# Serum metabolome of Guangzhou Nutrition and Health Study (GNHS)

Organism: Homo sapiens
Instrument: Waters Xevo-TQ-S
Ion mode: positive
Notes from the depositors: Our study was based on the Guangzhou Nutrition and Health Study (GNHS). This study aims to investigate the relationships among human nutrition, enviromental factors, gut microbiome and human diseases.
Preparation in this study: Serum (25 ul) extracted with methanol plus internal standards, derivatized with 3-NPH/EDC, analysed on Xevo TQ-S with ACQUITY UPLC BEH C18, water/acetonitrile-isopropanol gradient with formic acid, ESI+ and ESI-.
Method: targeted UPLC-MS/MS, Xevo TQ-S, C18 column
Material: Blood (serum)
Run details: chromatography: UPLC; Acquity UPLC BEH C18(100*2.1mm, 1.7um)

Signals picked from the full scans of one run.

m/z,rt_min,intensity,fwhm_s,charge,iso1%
451.300,9.04,2.7e4,2,-,-
387.100,9.04,1.5e4,5,-,-
401.100,9.07,2.5e4,4,-,-
538.080,9.14,4.2e4,4,-,-
451.300,9.16,1.7e4,2,-,-
401.100,9.18,2.3e4,4,-,-
583.200,9.21,1.7e4,2,-,-
451.300,9.31,4.7e6,3,-,-
401.100,9.34,4.3e5,3,-,-
387.100,9.36,1.3e5,4,-,-
583.200,9.37,2.5e4,2,-,-
435.100,9.52,1.1e4,2,-,-
401.100,9.55,1.1e4,3,-,-
401.100,9.59,1.6e4,2,-,-
263.100,9.59,5.1e3,3,-,-
538.080,9.64,7.0e3,3,-,-
387.100,9.64,1.1e4,1,-,-
401.100,9.65,1.4e4,3,-,-
401.100,9.73,1.9e4,2,-,-
451.300,9.78,2.2e3,1,-,-
435.100,9.83,7.9e3,4,-,-
479.300,9.89,1.2e4,4,-,-
401.100,9.92,3.1e6,3,-,-
263.100,9.96,4.3e3,2,-,-
479.300,9.96,7.5e3,3,-,-
401.100,10.01,4.8e7,3,-,-
387.100,10.01,1.4e4,4,-,-
583.200,10.03,6.0e3,2,-,-
435.100,10.03,1.9e5,3,-,-
263.100,10.07,9.1e3,2,-,-
257.100,10.07,5.0e3,3,-,-
479.300,10.08,2.3e4,3,-,-
538.080,10.09,4.4e3,2,-,-
561.200,10.12,6.3e3,2,-,-
479.300,10.20,2.1e4,2,-,-
387.100,10.20,3.8e3,3,-,-
538.080,10.21,8.7e3,3,-,-
563.200,10.23,2.4e3,3,-,-
435.100,10.24,4.0e3,3,-,-
451.300,10.28,5.0e3,2,-,-
538.080,10.34,2.1e4,2,-,-
263.100,10.37,2.0e4,1,-,-
479.300,10.39,1.2e6,2,-,-
401.100,10.43,2.4e5,2,-,-
538.080,10.43,1.1e4,2,-,-
561.200,10.46,4.0e3,2,-,-
451.300,10.46,3.9e3,2,-,-
401.100,10.50,2.3e5,3,-,-
538.080,10.50,2.2e4,2,-,-
538.200,10.52,2.7e3,2,-,-
387.100,10.55,8.2e5,3,-,-
257.100,10.64,1.6e5,3,-,-
451.300,10.66,4.2e3,1,-,-
507.200,10.66,3.8e4,2,-,-
563.200,10.69,3.5e3,2,-,-
538.080,10.71,7.8e3,4,-,-
538.080,10.80,7.0e3,1,-,-
401.100,10.85,6.3e6,2,-,-
507.200,10.85,2.4e4,3,-,-
435.100,10.85,9.0e3,4,-,-
451.300,10.86,3.2e4,4,-,-
257.100,10.87,4.4e4,3,-,-
387.100,10.87,4.1e3,4,-,-
401.100,10.92,4.1e6,3,-,-
507.200,10.95,5.4e5,2,-,-
479.300,11.01,8.6e3,1,-,-
263.100,11.02,2.5e3,2,-,-
257.100,11.02,4.9e3,1,-,-
535.200,11.05,6.9e3,5,-,-
451.300,11.09,3.1e4,2,-,-
583.200,11.12,7.8e4,2,-,-
559.200,11.15,1.7e6,2,-,-
561.200,11.15,6.4e4,2,-,-
451.300,11.17,1.2e4,3,-,-
401.100,11.23,1.4e4,2,-,-
435.100,11.24,1.6e4,2,-,-
535.200,11.27,4.2e3,1,-,-
559.200,11.32,4.3e4,2,-,-
538.200,11.34,1.4e7,2,-,-
535.200,11.34,1.5e6,2,-,-
479.300,11.36,1.3e4,2,-,-
257.100,11.36,6.4e3,2,-,-
563.200,11.39,5.0e4,3,-,-
561.200,11.40,2.1e6,2,-,-
559.200,11.40,4.2e4,1,-,-
401.100,11.40,9.0e3,2,-,-
535.200,11.41,1.2e4,2,-,-
435.100,11.46,8.9e3,2,-,-
401.100,11.46,1.0e4,3,-,-
263.100,11.46,4.0e3,1,-,-
563.200,11.47,4.5e3,2,-,-
479.300,11.49,4.0e3,3,-,-
401.100,11.51,6.8e3,2,-,-
451.300,11.56,2.8e4,2,-,-
563.200,11.56,2.4e3,2,-,-
561.200,11.58,1.0e4,2,-,-
263.100,11.61,1.2e4,2,-,-
538.200,11.61,1.6e4,2,-,-
538.080,11.62,3.0e4,5,-,-
387.100,11.63,3.8e3,2,-,-
